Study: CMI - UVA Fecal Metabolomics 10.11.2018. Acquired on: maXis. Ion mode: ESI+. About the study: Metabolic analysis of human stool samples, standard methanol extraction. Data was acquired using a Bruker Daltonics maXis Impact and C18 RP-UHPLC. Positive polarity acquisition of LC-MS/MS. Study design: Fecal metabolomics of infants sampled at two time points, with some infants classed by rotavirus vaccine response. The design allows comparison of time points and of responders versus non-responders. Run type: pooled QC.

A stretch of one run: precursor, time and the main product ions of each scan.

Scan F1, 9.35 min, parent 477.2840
HIGH [above 20% of base peak]: m/z 477.2834
MID [5-20%]: m/z 300.9069, 171.0191, 109.0995, 475.2875, 115.0800, 320.0604, 184.0712, 97.0638, 137.0577, 153.0692, 232.9320, 391.3037, 426.9006, 138.0126, 157.1019, 413.3074, 211.0891, 216.9663, 359.9550, 85.0980, 364.1762, 101.0565, 448.9698, 123.0410, 227.0968, 251.9120, 180.8759, 277.8432, 205.9787, 263.2893, 297.1208, 389.7974, 475.3254, 438.1008
LOW [below 5%]: m/z 135.9713

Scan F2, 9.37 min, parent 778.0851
HIGH [above 20% of base peak]: m/z 693.9935, 736.0396
MID [5-20%]: m/z 694.9955, 243.9409, 225.9303, 561.9741, 449.9604
LOW [below 5%]: m/z 541.9724, 737.0536, 235.9754

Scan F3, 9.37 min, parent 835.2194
HIGH [above 20% of base peak]: m/z 355.0712, 299.0629, 371.1048, 225.0445, 285.0105, 281.0504, 297.0885, 223.0680, 267.0011, 207.0353, 359.0307, 373.1024, 356.0704, 268.9804, 429.0886
MID [5-20%]: m/z 445.1174, 415.0350, 226.0426, 430.0855, 265.0212, 300.0692, 301.0550, 190.9044, 808.0019, 167.0565, 224.0652, 675.9980, 268.9253, 298.0921, 446.1323, 227.0238, 249.9852, 283.0512, 209.0120, 372.1031, 248.9848

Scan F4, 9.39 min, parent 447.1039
HIGH [above 20% of base peak]: m/z 359.0354, 225.0423, 223.0641, 360.0293, 167.0566, 224.0686, 91.0572
MID [5-20%]: m/z 360.9983, 226.0434, 207.0397, 227.0197, 209.0125, 430.0885, 341.0276, 429.0522, 150.0456, 133.9781, 101.0647, 171.9905, 393.9767, 181.0825, 284.8124, 122.1066, 188.9873, 252.9811, 111.0794, 168.9884, 223.1306, 75.0401, 123.0770, 151.0549, 211.0116, 91.0347, 147.0735, 227.0445, 361.0720

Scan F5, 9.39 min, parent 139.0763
HIGH [above 20% of base peak]: m/z 139.0774
MID [5-20%]: m/z 116.9710, 111.0797
LOW [below 5%]: m/z 121.0413, 121.0977, 97.0653, 85.0274, 97.0478, 98.0949, 98.0675

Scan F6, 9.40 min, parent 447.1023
HIGH [above 20% of base peak]: m/z 225.0439, 359.0315, 223.0630, 429.0887, 226.0429, 167.0563, 207.0348, 431.0817, 224.0653, 149.0485
MID [5-20%]: m/z 209.0130, 227.0169, 147.0660, 227.0378, 341.0212, 208.0285, 360.0168, 179.9608, 342.0259, 168.0622, 189.0197, 350.9103, 169.0781, 404.9727, 257.0398, 335.8180, 123.0799, 240.0938, 108.0868, 362.0207, 359.9464, 245.9806, 315.0399, 356.8257, 114.9463, 324.9856

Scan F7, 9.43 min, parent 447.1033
HIGH [above 20% of base peak]: m/z 223.0647, 359.0308, 225.0424, 167.0552, 360.0321, 91.0580, 227.0268, 224.0634, 361.0332, 149.0470
MID [5-20%]: m/z 429.0887, 191.0065, 324.9951, 268.9769, 430.0971, 150.0477, 216.1454, 445.4734, 226.0475, 342.0197, 432.0863, 161.1352, 188.9686, 107.0836, 190.8259, 358.1573, 141.0890, 97.0667, 193.9677, 168.0601, 192.0107, 178.9702, 206.0854, 209.0228, 314.9224, 133.9341

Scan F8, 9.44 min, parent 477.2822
HIGH [above 20% of base peak]: m/z 477.2821
MID [5-20%]: m/z 226.2042, 475.4042, 420.2450, 139.0359, 89.0600, 137.0106, 142.0578, 145.9776, 139.0834, 363.1384, 125.0594, 111.0807, 91.0542, 405.1795, 141.0884, 179.1420, 275.0564, 123.0619, 109.1028, 207.1059, 132.0806, 156.0157, 83.0842, 189.9764, 195.0305, 302.8048, 232.0424, 461.3261, 435.4527
LOW [below 5%]: m/z 429.2626, 309.1305, 307.1160, 115.9645, 243.0812, 363.0339

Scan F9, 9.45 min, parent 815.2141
HIGH [above 20% of base peak]: m/z 299.0654, 355.0702, 239.0966, 147.0659, 356.0749, 149.0491, 225.0453, 285.0088, 167.0529
MID [5-20%]: m/z 359.0239, 300.0665, 429.0961, 357.0703, 221.0877, 281.0544, 283.0296, 301.0638, 344.9755, 226.0457, 772.0161, 91.0575, 402.9687, 430.0858, 240.0954, 345.9736, 729.9727, 461.9651, 237.9510, 268.9828, 343.0063, 207.0347, 210.8237, 223.0670, 374.0900, 385.9637, 417.0341

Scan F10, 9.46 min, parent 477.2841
HIGH [above 20% of base peak]: m/z 477.2853
MID [5-20%]: m/z 123.0822, 169.0890, 143.9957, 115.0759, 260.0324, 475.4177, 198.1029, 285.1220, 223.1640, 232.1854, 451.8867, 112.9199, 195.1048, 229.1422, 87.0572, 157.0648, 355.1478, 141.9994, 180.9932, 243.0822, 403.2051, 169.1981, 224.1277, 171.0135, 251.0435, 365.1503, 373.2385, 406.8973, 432.2982, 375.1651, 422.4524, 97.0653, 111.0810, 192.9080, 408.0215

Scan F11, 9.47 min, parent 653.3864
HIGH [above 20% of base peak]: m/z 653.3909
MID [5-20%]: m/z 225.0424, 137.0577
LOW [below 5%]: m/z 203.9887, 131.0735, 419.1022, 233.1936, 534.6190, 326.2580, 137.0117, 186.9135, 227.0889, 651.4731, 519.0554, 153.0006, 227.1269, 234.1900, 240.8925, 295.8836, 496.9958, 237.1121, 323.0046, 360.0331, 633.9756, 307.1566, 650.6464, 353.1474, 603.6925, 637.5439, 198.0820, 324.2921, 427.1331, 517.5134, 119.0379, 527.8694, 586.6530

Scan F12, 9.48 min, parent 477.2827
HIGH [above 20% of base peak]: m/z 477.2843
MID [5-20%]: m/z 364.1774, 365.1611, 239.1139, 142.9934, 237.1127, 109.1006, 434.1033, 391.3100, 85.0317, 365.2169, 313.0889, 371.7864, 430.7668, 131.0334, 145.1008, 253.0464, 330.9592, 155.0251, 251.0599, 419.2347, 443.1611, 155.0068, 159.1149, 93.0698, 266.1636, 137.0968, 153.9979
LOW [below 5%]: m/z 143.1085, 299.1221, 312.1831, 432.1363, 435.6526, 223.0311, 220.0103, 245.1877

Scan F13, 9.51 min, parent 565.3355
HIGH [above 20% of base peak]: m/z 565.3353
MID [5-20%]: m/z 282.2869, 310.3109, 327.3323, 197.0812, 281.2940, 311.3131
LOW [below 5%]: m/z 199.0631, 339.1403, 328.3198, 563.2761, 471.3361, 563.3208, 175.0344, 309.3311, 504.9122, 488.4858, 312.2978, 95.0850, 233.0767, 283.2934, 315.1428, 81.0308, 109.0981, 148.9208, 236.0923, 123.0783, 267.1259, 271.1120, 281.2556, 189.9749, 99.0814, 167.0747, 209.1012, 225.0334, 307.1487

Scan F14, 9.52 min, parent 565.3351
HIGH [above 20% of base peak]: m/z 565.3355
MID [5-20%]: m/z 309.3263, 282.2805, 327.3401, 281.2956, 310.3124
LOW [below 5%]: m/z 299.3117, 563.2690, 243.0809, 151.0049, 151.1525, 411.1764, 124.0848, 424.3887, 216.0580, 283.2944, 453.2110, 97.1065, 287.2608, 265.1248, 315.1450, 211.0913, 229.1100, 271.1380, 281.1803, 361.1536, 163.1497, 197.0761, 208.9149, 192.9614, 235.0928, 310.1626, 407.9366, 223.0466, 317.1925, 379.2009

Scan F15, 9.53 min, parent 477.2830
HIGH [above 20% of base peak]: m/z 477.2855
MID [5-20%]: m/z 133.0857, 311.1415, 123.1084, 211.0921, 237.1027, 323.2468, 341.1292, 86.0904, 130.9981
LOW [below 5%]: m/z 155.0687, 344.8348, 251.0395, 247.1196, 357.2084, 135.1192, 162.8779, 365.1621, 363.1638, 239.7924, 231.1243, 137.0079, 322.9208, 448.3023, 352.8198, 458.6606, 417.1651, 297.8847

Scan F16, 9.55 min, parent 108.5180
HIGH [above 20% of base peak]: m/z 107.0116, 97.0112, 106.0135, 90.0009, 78.9972
MID [5-20%]: m/z 87.9977

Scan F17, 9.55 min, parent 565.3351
HIGH [above 20% of base peak]: m/z 565.3338, 310.3119, 282.2776
MID [5-20%]: m/z 283.2856, 139.0360, 243.0842, 309.3353, 327.3502, 299.3143, 133.0714, 222.0151, 276.8594, 296.0433
LOW [below 5%]: m/z 311.3178, 208.0808, 387.3577, 160.0445, 91.0193, 179.1026, 225.1074, 308.2964, 125.0926, 232.1393, 252.7880, 281.3056, 562.4673, 265.8936, 422.9532, 562.3813, 267.0334, 401.1742, 523.3484, 563.2848, 109.0735, 184.0694, 153.1623

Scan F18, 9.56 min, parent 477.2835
HIGH [above 20% of base peak]: m/z 477.2832
MID [5-20%]: m/z 363.1677, 137.0588, 419.2291, 95.0507, 281.1556, 86.0988, 132.9945, 251.0538, 377.8654, 223.0882, 223.0344, 123.0785, 147.0183, 322.9256, 355.0953, 251.9982, 165.0715, 223.1728, 227.0905, 149.0948, 451.0618, 122.1067, 419.1932
LOW [below 5%]: m/z 133.0860, 475.2414, 109.0647, 151.1491, 377.2323, 188.0222, 431.9585, 155.0356, 378.8823, 415.3081, 475.2152, 190.8968

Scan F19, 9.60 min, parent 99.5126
HIGH [above 20% of base peak]: m/z 97.0093, 98.0059, 88.0031
MID [5-20%]: m/z 84.9465, 93.0032, 78.9998

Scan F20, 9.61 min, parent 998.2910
HIGH [above 20% of base peak]: m/z 371.1036, 355.0709, 299.0624, 356.0713, 429.0875, 445.1215, 359.0281, 285.0115, 223.0644, 372.1066, 357.0664, 297.0813, 225.0461, 373.0952, 149.0432, 167.0551, 504.1114, 266.9991
MID [5-20%]: m/z 503.1060, 341.0160, 446.1127, 301.0632, 447.1241, 226.0420, 287.0118, 281.0516, 431.0836, 374.1031, 430.0834, 265.0228, 286.0080, 283.0286, 266.0216, 326.9737, 207.0318, 268.9849

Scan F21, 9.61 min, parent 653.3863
HIGH [above 20% of base peak]: m/z 653.3876
MID [5-20%]: m/z 91.0575, 139.0760, 607.3661, 233.1982, 115.9825, 634.5850
LOW [below 5%]: m/z 243.9905, 160.9494, 119.0022, 300.0710, 221.1084, 239.1027, 207.0200, 271.1125, 542.2706, 115.0735, 158.8365, 199.0246, 302.1357, 408.3023, 437.9772, 171.0137, 201.9837, 287.1084, 574.2104, 650.4432, 111.0810, 175.1140, 369.1962, 407.3066, 651.6716, 447.0209, 142.9802, 170.0341, 307.1490

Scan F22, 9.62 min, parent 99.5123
HIGH [above 20% of base peak]: m/z 97.0100, 88.0035
MID [5-20%]: m/z 98.0066, 79.9962, 88.9994, 90.0037, 86.9404, 76.9319

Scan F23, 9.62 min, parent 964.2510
HIGH [above 20% of base peak]: m/z 299.0618, 225.0443, 355.0691, 239.0948, 300.0629, 429.0898, 430.0921, 503.1098, 149.0470, 167.0565, 359.0344, 415.0401, 221.0839, 281.0518, 147.0667, 285.0125, 301.0661, 356.0679, 267.0016, 240.0951, 268.9832, 431.0822
MID [5-20%]: m/z 344.9724, 504.1093, 268.0009, 361.0262, 265.0246, 341.0235, 283.0287, 241.0995, 209.0140, 282.0507, 148.0668, 418.9970, 360.0349, 207.0367

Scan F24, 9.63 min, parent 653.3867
HIGH [above 20% of base peak]: m/z 653.3895
MID [5-20%]: m/z 171.0142, 407.2983, 179.0146
LOW [below 5%]: m/z 393.3066, 139.1438, 216.0938, 324.1228, 227.0895, 181.0837, 154.0015, 265.2584, 369.1719, 167.0551, 280.1537, 311.1512, 650.2806, 97.0653, 139.0473, 491.2530, 131.9868, 180.8767, 340.9845, 417.8623, 561.5263, 651.4393, 215.2527, 220.1482, 281.0538, 608.1901, 211.0929, 309.1266, 127.0371, 250.1372, 95.0874, 403.2665

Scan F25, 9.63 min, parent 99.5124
HIGH [above 20% of base peak]: m/z 97.0105
MID [5-20%]: m/z 88.0028, 78.9975, 98.0077, 89.0020, 80.9376

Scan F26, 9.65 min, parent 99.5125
HIGH [above 20% of base peak]: m/z 97.0093
MID [5-20%]: m/z 89.0022, 88.0034, 98.0072, 93.0033, 81.0585, 83.0490, 97.9539, 79.0013

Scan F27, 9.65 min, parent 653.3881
HIGH [above 20% of base peak]: m/z 653.3878
MID [5-20%]: m/z 171.0122, 149.0456, 605.4081, 299.0000
LOW [below 5%]: m/z 466.6790, 179.1000, 230.0326, 345.1844, 407.2980, 141.0748, 287.1580, 123.0387, 162.0860, 335.1448, 216.1484, 223.0616, 272.9565, 213.1472, 608.3679, 183.9960, 359.2224, 184.0642, 101.0589, 173.0119, 217.1308, 221.0780, 132.1030, 435.2022, 108.0449, 179.0686, 136.0481, 263.1260, 301.0358, 323.0320, 565.5660

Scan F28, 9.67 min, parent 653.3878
HIGH [above 20% of base peak]: m/z 653.3881
MID [5-20%]: m/z 123.0403, 161.0996, 217.0469, 433.2619, 201.0227, 319.1418, 394.7066
LOW [below 5%]: m/z 591.9401, 314.9878, 332.8062, 278.1827, 404.2645, 449.2105, 650.4404, 149.0415, 221.1528, 389.9397, 359.1515, 516.9492, 632.5348, 223.8658, 178.0955, 223.1104, 270.8215, 285.8648, 140.0745, 155.0338, 172.0323, 183.0779, 246.9104, 302.8145, 455.9471, 115.0790, 489.4370, 211.9595

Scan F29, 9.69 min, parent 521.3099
HIGH [above 20% of base peak]: m/z 521.3116, 223.0679, 299.0613, 225.0451
MID [5-20%]: m/z 415.0403, 190.9996, 207.0305, 283.0265, 300.0627, 167.0555, 224.0619, 190.9064, 359.0344, 210.0121, 281.0493, 224.0354, 91.0570
LOW [below 5%]: m/z 265.0242, 227.0233, 403.1109, 239.1282, 226.0692, 355.8641, 416.0535, 95.0835, 244.9621, 209.0254, 346.9823, 360.1971, 473.2792, 150.0414, 211.0054, 297.0829, 209.0675, 420.3641, 147.0645

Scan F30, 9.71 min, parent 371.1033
HIGH [above 20% of base peak]: m/z 285.0147, 286.0238, 355.0765, 268.9842, 248.9931, 196.9844, 353.1374, 122.1087, 138.0117, 266.9759, 255.0721
MID [5-20%]: m/z 132.1118, 369.2690, 282.0573, 151.0254, 201.1010, 268.0016, 356.2314, 153.0950, 265.0196, 341.0303, 195.0952, 203.0069, 225.0142, 223.0964, 320.2957, 335.3411, 125.0604, 244.9032, 77.0035, 157.0880, 158.9852, 209.0871, 209.0451, 223.9449, 257.2152

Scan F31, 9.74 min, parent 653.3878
HIGH [above 20% of base peak]: m/z 653.3895
MID [5-20%]: m/z 407.3132
LOW [below 5%]: m/z 353.1694, 383.3210, 403.1963, 109.0682, 87.0415, 146.1066, 384.3815, 167.0616, 415.2520, 156.0364, 249.0417, 121.1031, 516.1697, 184.0704, 376.2691, 91.0592, 97.0642, 121.0598, 135.0035, 168.0717, 196.0739, 89.0618, 118.9950, 223.0620, 325.1662, 393.1638, 542.2603, 127.0409, 178.9854, 307.2568, 357.0667, 611.9671, 153.0019, 156.9832

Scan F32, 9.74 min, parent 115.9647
HIGH [above 20% of base peak]: m/z 115.9650, 92.9481
MID [5-20%]: m/z 97.1003, 75.0423

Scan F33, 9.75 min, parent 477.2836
HIGH [above 20% of base peak]: m/z 477.2845
MID [5-20%]: m/z 137.0586, 251.0416, 131.0775, 139.0409, 432.1578, 123.0847, 125.0964, 422.0382, 429.3014, 77.0053, 87.0448, 112.9733, 344.1760, 199.1675, 227.0928, 239.1262, 419.2016, 156.9449, 159.0356, 119.1273, 132.1012, 300.1483
LOW [below 5%]: m/z 123.0402, 215.0358, 308.2330, 419.2446, 99.0299, 205.0076, 473.4635, 146.9487, 248.1026, 363.1863, 475.3894, 193.8850, 176.8612

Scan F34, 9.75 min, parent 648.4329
HIGH [above 20% of base peak]: m/z 648.4323, 233.1884, 205.1100, 603.4318, 257.0306
MID [5-20%]: m/z 519.2787, 230.0030, 150.1012, 140.9946, 359.0342, 438.9193, 79.0538, 277.2192, 645.3486, 121.0579, 122.1062, 297.1390, 321.1415, 425.2115, 627.4475, 136.8665, 181.0210, 186.9883, 211.8646, 216.1345, 271.0451, 97.0654, 121.1018, 161.0774, 168.0388, 224.9845, 402.8595, 117.0706, 477.2281, 90.0648, 423.0203

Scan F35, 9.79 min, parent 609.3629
HIGH [above 20% of base peak]: m/z 609.3615
MID [5-20%]: m/z 225.0428, 537.3317
LOW [below 5%]: m/z 143.0016, 483.9381, 140.0469, 355.0790, 195.0259, 199.0629, 227.0902, 328.3484, 209.0194, 299.0678, 319.8625, 91.0577, 111.0424, 123.0413, 227.1315, 249.1173, 281.1335, 298.8530, 157.0882, 197.0837, 269.9115, 151.0422, 216.0653, 303.8269, 403.2021, 560.4302, 135.8556, 401.9762, 283.8975, 113.0596, 115.0793, 196.0663, 287.1162

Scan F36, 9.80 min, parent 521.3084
HIGH [above 20% of base peak]: m/z 521.3099
MID [5-20%]: m/z 299.0590, 225.0443, 301.0641, 155.0318, 183.0646, 276.8548, 281.0527, 300.0607, 353.2118, 168.0545, 97.1041, 175.1554, 203.0936, 99.0796, 207.0330, 169.0633, 122.1049, 234.1269, 228.8957, 144.0909, 366.1277, 268.0015, 297.0841, 487.3396, 191.0050, 192.0162, 227.0481, 421.1621, 113.9722, 133.0898, 182.0902, 301.8637
LOW [below 5%]: m/z 231.0242, 349.1896, 147.0609

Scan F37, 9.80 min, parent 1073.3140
HIGH [above 20% of base peak]: m/z 299.0633, 355.0714, 371.1039, 267.0030, 225.0443, 429.0915, 445.1260, 359.0289, 447.1255, 285.0124, 281.0552, 300.0606, 207.0325, 357.0694, 503.1002, 356.0692, 372.1036
MID [5-20%]: m/z 223.0699, 268.9837, 297.0854, 431.0788, 208.0249, 373.0816, 341.0240, 167.0553, 361.0274, 374.1000, 360.0225, 362.0340, 430.0946, 147.0658, 355.2873, 179.0685, 301.0681, 284.0307, 298.0847

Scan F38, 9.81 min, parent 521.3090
HIGH [above 20% of base peak]: m/z 521.3116
MID [5-20%]: m/z 223.0670, 225.0443, 300.0616, 299.0642, 199.0596, 265.0210, 227.0370, 224.0634, 96.0181, 139.0378
LOW [below 5%]: m/z 75.0450, 417.0394, 109.0669, 301.0630, 400.9976, 499.5135, 359.0347, 175.0272, 208.0404, 258.8597, 167.0513, 249.9986, 282.0455, 342.0122, 95.0837, 281.0782, 135.0790, 503.1278, 167.1026, 449.2174, 489.7946, 172.9933, 294.8781, 122.0661, 149.0415

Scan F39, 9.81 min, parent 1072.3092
HIGH [above 20% of base peak]: m/z 445.1237, 299.0685, 285.0148, 371.1027, 355.0695, 429.0910, 357.0696, 223.0643, 356.0737, 372.1069, 266.9975, 300.0634, 341.0233, 342.0122, 359.0242, 446.1201, 268.0033, 326.9726, 373.0904, 225.0432, 248.9923, 239.0909, 354.9885, 268.9824, 282.0554, 447.1210
MID [5-20%]: m/z 361.0296, 281.0542, 502.9273, 227.0279, 167.0516, 265.0157, 269.0175, 504.0747, 207.0330, 168.0497

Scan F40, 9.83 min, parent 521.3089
HIGH [above 20% of base peak]: m/z 521.3096
MID [5-20%]: m/z 299.0574, 300.0675, 223.0621, 167.0592, 190.9054, 113.0626, 265.0143, 359.0258, 519.4689, 226.0471, 261.8979, 285.0091
LOW [below 5%]: m/z 150.0491, 175.1051, 225.0458, 93.0699, 141.0943, 281.0516, 359.0014, 97.0637, 209.0110, 224.0608, 239.0905, 205.0141, 197.8910, 267.0016, 443.3125, 341.1042, 117.9520, 168.0507, 192.8750, 434.7523, 221.0846, 519.2644, 237.1451
